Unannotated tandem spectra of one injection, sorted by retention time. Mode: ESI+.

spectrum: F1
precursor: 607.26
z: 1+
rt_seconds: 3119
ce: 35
395.21:10.9
487.20:4.7
519.25:16.6
547.21:100.0
548.24:11.4
561.22:4.2
575.27:3.7
579.22:97.4
580.22:10.3
589.21:5.6

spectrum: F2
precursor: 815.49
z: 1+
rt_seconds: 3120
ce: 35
347.25:14.5
491.24:100.0
565.21:50.1
653.40:4.2
731.44:4.1

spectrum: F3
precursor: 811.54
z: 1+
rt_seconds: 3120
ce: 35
581.32:9.5
599.31:7.9
665.83:6.4
666.45:6.9
680.08:50.2
680.92:13.1
722.64:13.6
728.08:4.5
736.59:100.0
737.43:20.7
788.07:19.7
789.00:4.1
793.62:8.3
801.76:6.2

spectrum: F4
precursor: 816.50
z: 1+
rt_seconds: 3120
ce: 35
347.23:18.0
348.29:4.2
491.22:100.0
492.22:29.7
565.20:40.8
566.29:16.2

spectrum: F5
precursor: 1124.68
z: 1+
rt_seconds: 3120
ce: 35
994.58:5.0
995.52:7.5
1038.67:4.1
1065.56:61.1
1066.61:100.0
1096.65:4.1
1105.63:13.2
1106.60:24.5

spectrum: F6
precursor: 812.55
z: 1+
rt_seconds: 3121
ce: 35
363.17:5.9
583.32:6.1
666.57:8.7
680.30:23.4
681.14:36.3
681.99:17.6
723.69:17.2
728.84:7.1
736.75:42.8
737.71:100.0
738.39:16.5
789.49:24.6
794.45:17.6
803.30:10.2

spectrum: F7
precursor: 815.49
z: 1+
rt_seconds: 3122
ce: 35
347.19:18.8
491.23:100.0
565.26:50.8
731.36:4.0

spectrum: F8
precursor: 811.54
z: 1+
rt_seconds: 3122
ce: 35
308.06:3.3
665.83:5.5
666.51:11.6
679.74:17.5
680.45:47.6
681.40:3.1
723.09:14.7
727.77:3.9
736.70:100.0
737.49:27.7
788.40:24.5
793.22:6.4
794.01:6.4
802.11:5.3

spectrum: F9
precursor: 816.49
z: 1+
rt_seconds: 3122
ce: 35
347.21:18.6
348.30:3.7
491.21:100.0
492.23:28.9
565.24:46.0
566.22:15.4
731.41:3.6

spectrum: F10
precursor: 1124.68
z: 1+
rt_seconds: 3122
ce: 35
994.58:4.5
995.56:8.9
1038.62:5.0
1065.70:72.1
1066.62:100.0
1096.70:4.2
1105.72:14.9
1106.63:25.5

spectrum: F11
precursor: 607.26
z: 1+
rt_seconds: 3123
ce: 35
395.20:13.5
487.28:3.6
519.23:14.1
529.21:3.8
547.20:100.0
548.22:12.0
575.27:3.0
579.25:95.9
580.28:11.0
589.22:5.8

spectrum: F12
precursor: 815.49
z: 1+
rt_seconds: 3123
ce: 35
347.23:15.1
491.20:100.0
565.20:47.7
731.31:4.1

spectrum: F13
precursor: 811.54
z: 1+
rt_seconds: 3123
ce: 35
581.32:8.4
599.20:6.0
666.02:10.6
666.88:6.9
680.14:53.6
680.94:17.5
722.70:9.5
727.95:3.6
736.68:100.0
737.48:23.8
788.22:21.6
789.22:3.9
793.53:11.9
801.92:7.8

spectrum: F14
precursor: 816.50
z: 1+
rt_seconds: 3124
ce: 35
347.22:16.4
348.17:5.1
491.21:100.0
492.20:46.0
565.25:48.6
566.24:21.9

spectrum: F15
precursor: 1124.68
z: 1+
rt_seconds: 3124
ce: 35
994.78:4.3
995.63:7.2
1038.65:4.8
1065.76:56.2
1066.60:100.0
1096.59:4.0
1105.79:9.5
1106.63:29.7

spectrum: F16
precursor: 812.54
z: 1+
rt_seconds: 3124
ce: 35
582.53:8.1
666.69:14.2
667.57:7.9
680.44:40.4
681.40:38.1
723.30:7.0
723.91:14.3
729.30:6.3
736.84:36.8
737.84:100.0
789.27:22.4
790.16:6.3
794.53:14.4
803.42:8.6

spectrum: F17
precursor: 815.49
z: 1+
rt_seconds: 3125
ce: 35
347.20:14.9
491.20:100.0
565.23:49.8
731.38:3.5

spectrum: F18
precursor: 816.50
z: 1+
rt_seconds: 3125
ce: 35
347.21:19.3
348.28:3.8
491.27:100.0
492.27:25.4
565.29:47.9
566.25:13.5

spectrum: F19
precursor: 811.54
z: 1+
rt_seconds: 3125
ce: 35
581.30:6.9
599.18:4.9
666.11:13.4
679.78:20.9
680.49:51.2
722.66:10.8
723.35:5.9
736.64:100.0
737.39:28.4
788.11:15.8
789.04:5.6
793.29:7.6
794.13:5.9
801.91:9.7

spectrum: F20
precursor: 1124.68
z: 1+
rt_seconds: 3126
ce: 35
995.54:7.2
1038.64:3.8
1065.81:29.9
1066.64:100.0
1096.66:4.1
1105.72:5.7
1106.62:26.5

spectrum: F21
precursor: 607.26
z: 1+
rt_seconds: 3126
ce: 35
395.15:19.3
487.26:4.3
519.20:17.8
547.23:98.7
548.23:10.4
561.34:3.7
575.23:3.1
579.21:100.0
580.25:10.9
589.23:6.1

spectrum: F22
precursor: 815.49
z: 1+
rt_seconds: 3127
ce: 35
347.28:17.7
491.24:100.0
565.26:48.1
731.29:4.6

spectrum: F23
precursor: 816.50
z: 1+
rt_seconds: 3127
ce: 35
347.25:15.7
491.21:100.0
492.20:22.1
565.26:42.8
566.34:12.0
731.36:3.7

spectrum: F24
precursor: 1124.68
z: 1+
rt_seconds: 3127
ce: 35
994.60:5.6
995.56:6.7
1038.69:4.7
1065.55:61.5
1066.54:100.0
1096.68:4.0
1105.58:12.7
1106.60:26.8

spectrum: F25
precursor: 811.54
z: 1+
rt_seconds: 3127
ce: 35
581.27:4.8
582.25:6.5
666.21:14.1
680.25:53.8
681.09:12.6
722.89:17.0
728.16:6.7
736.73:100.0
737.53:35.1
788.29:21.9
789.09:8.4
793.53:11.5
794.22:4.1
801.98:5.9

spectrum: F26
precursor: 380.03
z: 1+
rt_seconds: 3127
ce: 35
311.99:100.0

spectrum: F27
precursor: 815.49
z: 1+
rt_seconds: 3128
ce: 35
347.24:15.5
491.27:100.0
565.28:48.1
653.38:3.4
731.47:3.6

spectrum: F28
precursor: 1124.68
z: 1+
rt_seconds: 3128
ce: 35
994.61:4.7
995.65:7.5
1038.65:4.0
1065.56:54.6
1066.58:100.0
1096.69:3.3
1105.55:11.9
1106.61:25.3

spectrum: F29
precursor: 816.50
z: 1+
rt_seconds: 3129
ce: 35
347.25:17.9
491.27:100.0
492.36:21.6
565.28:44.8
566.27:13.7

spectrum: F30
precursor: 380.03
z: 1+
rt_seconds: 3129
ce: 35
311.87:100.0

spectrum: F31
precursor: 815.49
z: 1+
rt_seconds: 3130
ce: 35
347.21:16.2
491.22:100.0
565.20:51.0
731.38:4.7

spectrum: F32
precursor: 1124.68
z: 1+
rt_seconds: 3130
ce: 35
994.54:4.9
995.59:7.2
1038.59:4.8
1065.60:63.2
1066.60:100.0
1096.80:3.6
1105.61:14.6
1106.63:25.3

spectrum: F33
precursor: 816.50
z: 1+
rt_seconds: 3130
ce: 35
347.21:16.5
491.20:100.0
492.19:22.1
565.26:47.7
566.32:13.5
731.31:3.1

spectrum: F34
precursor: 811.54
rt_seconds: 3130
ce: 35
308.24:3.2
666.10:15.4
666.86:4.7
680.17:54.8
681.01:14.2
722.75:15.5
723.48:5.4
727.96:5.5
736.72:100.0
737.46:31.5
787.98:8.7
788.59:18.6
793.63:7.8
801.94:4.0

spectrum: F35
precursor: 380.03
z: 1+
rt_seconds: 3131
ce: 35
311.85:100.0

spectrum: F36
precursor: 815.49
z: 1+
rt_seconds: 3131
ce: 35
347.25:13.3
491.32:100.0
537.22:4.1
565.29:44.0

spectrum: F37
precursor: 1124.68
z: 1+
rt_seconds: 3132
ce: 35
995.56:7.0
1038.60:4.0
1065.67:28.7
1066.58:100.0
1096.70:3.6
1105.73:5.5
1106.62:25.6

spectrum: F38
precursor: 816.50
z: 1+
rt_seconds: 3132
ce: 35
347.24:19.8
348.29:3.4
491.27:100.0
492.21:25.9
537.24:4.8
565.28:47.8
566.29:13.6
653.38:3.5

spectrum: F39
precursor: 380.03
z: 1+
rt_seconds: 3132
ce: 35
310.00:3.4
311.14:17.5
311.97:100.0

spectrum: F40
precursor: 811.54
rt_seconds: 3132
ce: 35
308.18:4.1
666.12:12.5
680.11:49.1
680.84:12.3
681.50:3.5
722.68:13.5
723.39:4.5
727.82:6.2
736.67:100.0
737.51:25.1
788.20:16.5
788.96:8.3
793.48:11.4
801.76:5.8

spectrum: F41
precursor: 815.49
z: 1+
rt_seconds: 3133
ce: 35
347.23:15.6
491.19:100.0
519.35:5.4
537.26:4.9
565.24:50.8
653.44:3.4
731.45:3.0

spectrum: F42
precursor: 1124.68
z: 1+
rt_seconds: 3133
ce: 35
995.58:6.6
1038.59:4.3
1065.78:28.4
1066.64:100.0
1096.55:3.2
1105.85:6.3
1106.65:25.9

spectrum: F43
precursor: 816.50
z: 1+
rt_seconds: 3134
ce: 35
347.26:16.2
491.22:100.0
492.20:20.5
519.26:3.4
537.28:6.3
565.25:43.4
566.27:12.0

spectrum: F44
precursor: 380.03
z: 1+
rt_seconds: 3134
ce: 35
311.20:17.4
311.97:100.0

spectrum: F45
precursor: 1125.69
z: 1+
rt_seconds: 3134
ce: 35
996.59:9.4
1039.64:3.2
1066.84:26.7
1067.64:100.0
1097.65:4.9
1106.71:4.0
1107.70:28.3

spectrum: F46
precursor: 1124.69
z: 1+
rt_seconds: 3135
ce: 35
995.57:6.9
1038.65:4.1
1065.56:29.6
1066.57:100.0
1105.69:7.5
1106.72:24.9

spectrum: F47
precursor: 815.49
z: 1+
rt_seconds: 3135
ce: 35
347.24:14.3
491.24:100.0
519.27:5.0
537.22:7.1
565.25:46.6
653.40:3.2

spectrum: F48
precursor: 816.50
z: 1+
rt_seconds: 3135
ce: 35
347.24:15.1
491.23:100.0
492.23:22.6
519.26:5.3
537.24:9.6
565.26:47.9
566.29:12.2
653.40:3.2

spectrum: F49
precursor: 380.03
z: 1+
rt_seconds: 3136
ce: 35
310.00:6.0
311.23:30.9
311.98:100.0

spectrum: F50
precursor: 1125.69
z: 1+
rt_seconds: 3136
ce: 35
995.56:3.6
996.64:6.9
1039.62:3.8
1066.56:51.5
1067.57:100.0
1097.66:4.0
1106.55:9.9
1107.64:27.4

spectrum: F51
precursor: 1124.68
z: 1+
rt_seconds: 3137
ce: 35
995.65:7.3
1038.64:4.2
1065.69:17.5
1066.60:100.0
1096.62:3.3
1105.94:4.1
1106.63:24.1

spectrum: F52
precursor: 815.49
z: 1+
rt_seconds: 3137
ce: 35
347.24:16.0
491.27:100.0
519.31:5.7
537.15:7.5
565.31:46.9
653.46:3.0
785.39:3.9

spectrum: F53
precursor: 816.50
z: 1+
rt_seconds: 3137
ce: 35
347.22:15.9
348.23:3.8
491.25:100.0
492.20:30.7
519.23:5.2
537.18:8.0
565.25:44.5
566.37:15.8
785.50:3.0

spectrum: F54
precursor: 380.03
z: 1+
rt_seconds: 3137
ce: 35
310.01:6.5
311.22:34.7
312.01:100.0

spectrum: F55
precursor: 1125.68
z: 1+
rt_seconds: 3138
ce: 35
996.67:7.0
1065.78:3.2
1066.71:27.8
1067.61:100.0
1097.65:4.5
1106.49:3.3
1107.61:27.9

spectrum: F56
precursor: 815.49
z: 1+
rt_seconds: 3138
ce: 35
347.19:14.1
491.20:100.0
519.34:4.2
537.25:7.2
565.25:48.3
785.33:3.1

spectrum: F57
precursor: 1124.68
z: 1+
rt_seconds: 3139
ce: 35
995.51:7.4
1065.75:15.1
1066.63:100.0
1096.72:4.5
1106.54:28.2

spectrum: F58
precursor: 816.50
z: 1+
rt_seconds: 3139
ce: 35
347.20:17.8
348.28:3.4
491.23:100.0
492.31:36.3
519.29:5.7
537.29:8.9
565.23:43.9
566.32:18.6

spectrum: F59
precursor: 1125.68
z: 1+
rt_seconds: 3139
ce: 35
995.81:3.6
996.65:5.0
1039.65:4.4
1066.51:39.3
1067.55:100.0
1097.85:3.6
1106.57:7.1
1107.66:25.9

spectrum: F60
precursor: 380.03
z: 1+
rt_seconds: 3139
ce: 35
311.86:100.0

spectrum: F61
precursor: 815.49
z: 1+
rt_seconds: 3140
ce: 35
347.31:13.2
491.20:100.0
519.32:3.9
537.32:5.2
565.24:42.9
653.48:3.0

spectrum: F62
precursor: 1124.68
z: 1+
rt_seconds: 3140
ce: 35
994.46:3.7
995.51:9.2
1038.60:3.6
1065.73:55.2
1066.61:100.0
1096.61:5.4
1105.60:7.9
1106.60:30.8

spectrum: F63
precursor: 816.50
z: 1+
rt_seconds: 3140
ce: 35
347.20:15.2
491.25:100.0
492.23:24.4
519.27:4.3
537.18:6.5
565.26:38.3
566.36:12.8

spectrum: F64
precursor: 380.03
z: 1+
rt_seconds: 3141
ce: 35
311.15:12.5
311.92:100.0

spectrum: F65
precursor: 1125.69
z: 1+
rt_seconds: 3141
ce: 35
995.40:3.6
996.54:7.7
1039.66:3.5
1066.55:40.8
1067.58:100.0
1097.75:3.7
1106.69:7.5
1107.62:24.9

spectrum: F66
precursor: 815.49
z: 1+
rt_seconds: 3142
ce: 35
347.30:15.3
491.23:100.0
537.37:4.3
565.21:44.9
785.54:3.8

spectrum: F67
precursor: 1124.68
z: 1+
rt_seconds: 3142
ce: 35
995.56:5.8
1038.62:4.8
1065.51:18.7
1066.57:100.0
1096.77:3.9
1105.75:4.9
1106.59:23.4

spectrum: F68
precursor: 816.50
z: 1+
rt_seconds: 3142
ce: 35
347.18:16.5
491.25:100.0
492.22:25.4
537.23:6.0
565.31:41.5
566.34:10.8

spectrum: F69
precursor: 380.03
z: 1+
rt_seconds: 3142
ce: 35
310.07:4.6
311.22:19.1
311.95:100.0

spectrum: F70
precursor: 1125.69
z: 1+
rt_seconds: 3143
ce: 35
995.55:4.3
996.53:6.8
1039.60:3.4
1066.06:12.7
1066.80:53.7
1067.61:100.0
1097.74:3.6
1106.59:8.1
1107.65:30.6

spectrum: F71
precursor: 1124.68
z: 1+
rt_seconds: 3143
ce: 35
994.74:4.1
995.61:7.0
1038.61:3.3
1065.55:38.2
1066.57:100.0
1096.61:4.1
1105.73:10.0
1106.65:25.4

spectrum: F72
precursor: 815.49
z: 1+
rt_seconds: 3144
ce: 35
347.22:14.6
491.25:100.0
537.28:4.6
565.26:43.8
785.50:3.8

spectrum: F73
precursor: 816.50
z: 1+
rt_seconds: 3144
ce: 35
347.19:16.6
491.24:100.0
492.31:26.7
537.20:4.8
565.30:41.5
566.27:12.7
785.49:3.6

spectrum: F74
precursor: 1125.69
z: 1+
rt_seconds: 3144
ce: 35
995.52:3.9
996.51:6.7
1039.69:4.7
1065.75:4.2
1066.54:37.8
1067.58:100.0
1097.74:4.9
1106.60:8.8
1107.65:25.3

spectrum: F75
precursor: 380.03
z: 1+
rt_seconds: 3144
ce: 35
311.85:100.0

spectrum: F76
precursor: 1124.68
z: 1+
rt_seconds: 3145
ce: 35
994.53:5.4
995.61:6.5
1038.60:3.1
1065.61:49.7
1066.61:100.0
1096.59:3.2
1105.62:11.6
1106.61:24.4

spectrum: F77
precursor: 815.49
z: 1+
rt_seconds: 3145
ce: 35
347.15:14.3
491.22:100.0
537.23:3.5
565.25:44.5
785.44:3.8

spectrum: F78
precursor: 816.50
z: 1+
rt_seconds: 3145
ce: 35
347.22:16.5
491.21:100.0
492.19:25.4
537.24:4.1
565.27:45.2
566.30:12.6

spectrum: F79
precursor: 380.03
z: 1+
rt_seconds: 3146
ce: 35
309.98:4.5
311.15:21.5
311.97:100.0

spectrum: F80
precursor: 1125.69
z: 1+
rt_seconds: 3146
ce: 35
995.60:6.1
996.57:4.3
1038.54:3.5
1066.60:100.0
1067.60:61.8
1096.69:3.0
1106.62:21.7
1107.63:18.3

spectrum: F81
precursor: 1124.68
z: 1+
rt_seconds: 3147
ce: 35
994.56:5.5
995.60:7.0
1038.58:4.3
1065.62:66.9
1066.59:100.0
1096.63:3.9
1105.63:14.3
1106.60:25.9

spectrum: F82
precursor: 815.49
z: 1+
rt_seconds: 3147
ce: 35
347.29:16.4
491.34:100.0
537.20:4.0
565.27:41.4

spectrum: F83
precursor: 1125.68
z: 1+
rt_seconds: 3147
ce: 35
995.59:3.3
996.56:6.4
1039.62:5.4
1066.61:31.7
1067.62:100.0
1097.60:3.1
1106.70:6.1
1107.64:24.9

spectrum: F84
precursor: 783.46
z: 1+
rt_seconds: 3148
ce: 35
491.30:4.6
505.19:100.0
506.19:3.6
519.27:75.2
559.28:6.5
621.34:3.4

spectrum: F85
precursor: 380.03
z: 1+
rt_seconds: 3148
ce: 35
311.87:100.0

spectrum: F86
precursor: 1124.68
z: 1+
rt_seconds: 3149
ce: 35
994.55:3.9
995.61:7.1
1038.61:4.5
1065.59:45.3
1066.54:100.0
1096.69:3.7
1105.59:8.6
1106.62:26.9

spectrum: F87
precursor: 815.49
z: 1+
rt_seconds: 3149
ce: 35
347.22:14.8
491.24:100.0
519.36:4.3
537.22:4.7
565.24:45.3
653.38:3.3

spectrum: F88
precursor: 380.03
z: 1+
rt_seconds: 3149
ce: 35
310.01:4.9
311.22:26.9
312.02:100.0

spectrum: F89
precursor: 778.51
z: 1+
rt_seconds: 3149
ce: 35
281.24:13.8
469.12:16.7
497.37:15.4
498.49:14.3
521.21:20.8
595.56:35.7
630.43:33.4
659.58:12.4
665.83:22.6
703.29:12.6
719.49:100.0
724.46:13.5
759.41:25.0
761.49:12.3

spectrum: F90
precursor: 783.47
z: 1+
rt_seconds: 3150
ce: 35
287.24:3.1
491.16:5.2
505.16:100.0
519.23:73.9
559.25:7.6

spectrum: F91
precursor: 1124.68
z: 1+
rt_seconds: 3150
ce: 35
994.54:3.5
995.55:7.3
1038.57:3.6
1065.66:34.9
1066.60:100.0
1096.68:3.5
1105.79:9.5
1106.70:23.6

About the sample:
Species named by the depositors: Arabidopsis thaliana
Instrument: LTQ-FT (Thermo Fisher Scientific)
Run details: isolate: KDRI2022_SE20_AT0001; tissue: leaf; genotype: wild-type
Dataset: Arabidopsis thaliana leaf metabolite analysis for a software test
Repository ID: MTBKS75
